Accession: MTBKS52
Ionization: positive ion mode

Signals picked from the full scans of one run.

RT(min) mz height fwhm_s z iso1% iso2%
15.53 648.645 2.3e1 4 - - -
15.53 577.546 1.9e1 9 - - -
15.53 113.517 1.6e1 6 - - -
15.53 111.717 7.1e0 4 - - -
15.53 582.612 1.8e1 5 - - -
15.53 509.507 1.1e1 6 - - -
15.54 526.543 2.8e1 3 - - -
15.54 520.498 2.1e1 7 - - -
15.54 553.565 1.5e1 3 - - -
15.54 690.684 1.4e1 5 - - -
15.54 631.649 1.2e1 3 - - -
15.54 701.707 8.6e0 5 - - -
15.55 142.994 3.7e1 3 - - -
15.55 552.554 3.6e1 9 - - -
15.55 534.509 2.7e1 25 - - -
15.55 102.130 1.9e1 17 - - -
15.55 167.992 1.7e1 5 - - -
15.55 537.531 1.6e1 4 - - -
15.56 241.889 3.7e1 14 - - -
15.56 558.520 1.1e1 2 - - -
15.56 136.022 1.1e1 4 - - -
15.56 573.520 1.0e1 4 - - -
15.57 145.958 4.3e1 10 - - -
15.57 608.615 3.2e1 11 - - -
15.57 522.513 3.0e1 6 - - -
15.57 651.685 1.6e1 4 - - -
15.57 686.655 1.3e1 7 - - -
15.57 117.968 1.2e1 4 - - -
15.57 514.516 7.1e0 5 - - -
15.58 115.967 3.6e1 10 - - -
15.58 146.986 3.3e1 3 - - -
15.58 140.962 2.3e1 8 - - -
15.59 566.582 3.7e1 4 - - -
15.59 536.518 3.0e1 3 - - -
15.59 602.574 1.8e1 4 - - -
15.59 646.624 1.7e1 8 - - -
15.59 538.541 3.5e1 10 - - -
15.59 636.650 2.8e1 5 - - -
15.59 114.017 1.8e1 4 - - -
15.59 407.339 1.5e1 3 - - -
